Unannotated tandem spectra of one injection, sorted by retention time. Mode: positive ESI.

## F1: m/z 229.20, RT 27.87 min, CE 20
67.06|0.365
69.07|0.222
81.07|0.407
83.09|0.287
95.09|1.000
97.11|0.238
109.11|0.492
111.09|0.116
175.16|0.164
193.17|0.116

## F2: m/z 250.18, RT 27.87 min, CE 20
149.03|0.425
250.18|1.000

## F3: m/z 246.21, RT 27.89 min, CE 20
246.21|1.000

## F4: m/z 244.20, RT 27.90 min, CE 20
81.07|1.000

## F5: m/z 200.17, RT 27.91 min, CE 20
81.07|0.518
95.09|1.000

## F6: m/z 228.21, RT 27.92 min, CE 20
67.06|0.371
69.07|0.254
81.07|0.543
83.09|0.382
93.07|0.115
95.09|1.000
97.11|0.231
109.11|0.509
175.15|0.211
193.17|0.134

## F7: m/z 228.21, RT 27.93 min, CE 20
67.06|0.298
69.07|0.200
81.07|0.359
83.09|0.251
93.07|0.082
95.09|1.000
97.11|0.179
109.11|0.411
175.15|0.186
193.17|0.116

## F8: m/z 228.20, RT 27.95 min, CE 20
67.06|0.322
69.07|0.186
81.07|0.459
83.09|0.350
95.09|1.000
97.11|0.227
109.11|0.476
111.08|0.112
175.15|0.193
193.17|0.121

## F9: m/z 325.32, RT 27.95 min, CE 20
98.99|1.000

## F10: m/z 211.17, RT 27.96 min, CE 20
95.09|1.000

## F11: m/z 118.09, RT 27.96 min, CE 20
118.09|1.000

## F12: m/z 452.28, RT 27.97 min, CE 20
155.02|1.000
337.28|0.850
339.30|0.988
419.27|0.949

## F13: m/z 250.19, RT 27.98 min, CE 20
250.19|1.000

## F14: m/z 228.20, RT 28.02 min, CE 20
67.06|0.435
69.07|0.244
81.07|0.430
83.09|0.389
95.09|1.000
97.11|0.260
109.11|0.564
111.08|0.094
175.15|0.185
193.17|0.142

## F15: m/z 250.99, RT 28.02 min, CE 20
250.18|1.000

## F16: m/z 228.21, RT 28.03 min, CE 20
67.06|0.433
69.07|0.230
81.07|0.583
83.09|0.348
93.08|0.112
95.09|1.000
97.11|0.260
109.11|0.502
175.15|0.273
193.17|0.196

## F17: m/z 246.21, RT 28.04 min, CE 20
246.21|1.000

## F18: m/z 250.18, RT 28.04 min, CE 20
149.03|0.504
250.18|1.000

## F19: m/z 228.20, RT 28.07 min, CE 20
67.06|0.437
69.07|0.162
81.07|0.468
83.09|0.335
95.09|1.000
96.09|0.113
97.11|0.206
109.11|0.497
111.09|0.110
175.15|0.189

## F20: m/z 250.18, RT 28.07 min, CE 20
149.03|0.724
250.18|1.000

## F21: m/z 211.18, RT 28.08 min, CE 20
95.09|1.000

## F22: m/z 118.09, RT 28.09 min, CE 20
118.09|1.000

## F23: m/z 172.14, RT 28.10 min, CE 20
109.11|1.000

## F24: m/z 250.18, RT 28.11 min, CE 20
250.19|1.000

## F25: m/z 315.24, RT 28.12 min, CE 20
91.06|1.000

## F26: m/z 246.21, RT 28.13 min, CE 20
246.21|1.000

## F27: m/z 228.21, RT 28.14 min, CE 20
67.06|0.437
69.07|0.135
81.07|0.433
83.09|0.312
95.09|1.000
97.11|0.196
109.11|0.463
123.12|0.088
175.15|0.176
193.16|0.106

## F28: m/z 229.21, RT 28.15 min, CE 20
67.06|0.498
69.07|0.141
81.07|0.417
83.09|0.379
93.07|0.120
95.09|1.000
97.11|0.163
109.11|0.542
175.15|0.234
193.17|0.150

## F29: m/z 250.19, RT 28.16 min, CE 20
250.18|1.000

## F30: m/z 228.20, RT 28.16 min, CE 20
67.06|0.275
69.07|0.185
81.07|0.353
83.09|0.322
95.09|1.000
97.11|0.238
109.11|0.479
151.15|0.074
175.15|0.211
193.17|0.124

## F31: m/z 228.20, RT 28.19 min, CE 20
67.06|0.400
69.07|0.242
81.07|0.394
83.09|0.357
95.09|1.000
97.11|0.273
109.11|0.466
111.08|0.112
175.15|0.167
193.16|0.164

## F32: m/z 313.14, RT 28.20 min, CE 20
91.06|1.000
95.09|0.285
297.28|0.318

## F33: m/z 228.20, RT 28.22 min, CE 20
67.06|0.344
69.07|0.271
81.07|0.518
83.09|0.250
95.09|1.000
97.11|0.215
107.09|0.092
109.11|0.567
175.15|0.229
193.16|0.113

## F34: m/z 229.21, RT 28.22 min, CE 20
67.06|0.454
69.07|0.224
81.07|0.421
83.09|0.318
93.07|0.103
95.09|1.000
97.11|0.232
109.11|0.427
175.16|0.198
193.16|0.102

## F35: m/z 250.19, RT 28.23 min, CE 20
250.18|1.000

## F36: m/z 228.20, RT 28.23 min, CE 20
67.06|0.447
69.07|0.246
81.07|0.431
83.09|0.411
95.09|1.000
97.11|0.189
109.11|0.479
111.09|0.128
175.15|0.239
193.17|0.122

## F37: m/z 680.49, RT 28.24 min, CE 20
607.40|0.206
663.47|1.000
664.47|0.587

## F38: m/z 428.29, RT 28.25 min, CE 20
155.02|0.508
313.28|1.000
393.25|0.646

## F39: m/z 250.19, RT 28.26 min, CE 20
149.03|0.654
250.18|1.000

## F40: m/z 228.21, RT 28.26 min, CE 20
67.06|0.456
69.07|0.247
81.07|0.504
83.09|0.306
95.09|1.000
97.11|0.182
109.11|0.533
151.15|0.121
175.15|0.229
193.17|0.152

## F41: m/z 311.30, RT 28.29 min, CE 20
91.06|1.000
311.21|0.735

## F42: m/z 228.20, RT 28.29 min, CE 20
67.06|0.450
69.07|0.227
81.07|0.406
83.09|0.368
95.09|1.000
97.07|0.118
97.11|0.277
109.11|0.462
175.15|0.181
193.17|0.135

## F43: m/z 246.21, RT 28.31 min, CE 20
81.07|0.351
88.08|0.392
246.21|1.000

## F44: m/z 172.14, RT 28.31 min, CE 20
109.11|1.000

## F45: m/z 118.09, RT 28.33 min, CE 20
72.08|1.000

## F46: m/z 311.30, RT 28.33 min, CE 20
91.06|1.000
311.21|0.652

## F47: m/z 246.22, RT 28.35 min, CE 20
246.21|1.000

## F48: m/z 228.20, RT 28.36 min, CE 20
67.06|0.316
69.07|0.257
81.07|0.370
83.09|0.296
95.09|1.000
97.11|0.240
109.11|0.372
123.12|0.117
175.15|0.260
193.16|0.171

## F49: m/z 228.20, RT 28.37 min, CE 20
67.06|0.340
69.07|0.139
81.07|0.465
83.09|0.302
93.07|0.123
95.09|1.000
97.11|0.200
109.11|0.439
175.15|0.262
193.17|0.141

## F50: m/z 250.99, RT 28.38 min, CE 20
250.19|1.000

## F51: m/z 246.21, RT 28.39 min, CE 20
88.08|0.298
246.21|1.000

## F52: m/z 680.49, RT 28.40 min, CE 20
663.46|1.000
664.47|0.612

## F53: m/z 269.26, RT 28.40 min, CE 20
223.98|0.624
250.99|1.000

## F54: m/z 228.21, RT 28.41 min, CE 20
67.06|0.398
69.07|0.146
81.07|0.513
83.09|0.306
93.07|0.134
95.09|1.000
97.11|0.213
109.11|0.570
175.15|0.220
193.17|0.125

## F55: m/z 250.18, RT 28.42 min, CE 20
223.98|0.722
250.18|1.000

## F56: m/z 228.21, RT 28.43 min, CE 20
67.06|0.327
69.07|0.207
81.07|0.431
83.09|0.416
93.07|0.172
95.09|1.000
97.11|0.204
109.11|0.414
175.16|0.279
193.17|0.110

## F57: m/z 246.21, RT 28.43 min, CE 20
246.21|1.000

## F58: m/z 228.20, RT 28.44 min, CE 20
67.06|0.354
69.07|0.180
81.07|0.441
83.09|0.461
93.07|0.119
95.09|1.000
97.11|0.226
109.11|0.456
175.15|0.203
193.16|0.138

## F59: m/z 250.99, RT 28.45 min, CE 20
250.18|1.000

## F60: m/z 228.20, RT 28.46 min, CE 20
67.06|0.318
69.07|0.191
81.07|0.344
83.09|0.320
93.07|0.108
95.09|1.000
97.11|0.227
109.11|0.509
175.15|0.237
193.17|0.153

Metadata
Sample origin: Homo sapiens
Acquired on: Bruker Impact II QqTOF
Material: serum
Method: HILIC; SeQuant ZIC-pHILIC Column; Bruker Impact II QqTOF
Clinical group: compensated NAFLD-related cirrhosis
Run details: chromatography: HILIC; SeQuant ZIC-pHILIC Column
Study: Cirrhosis-related metabolomics study
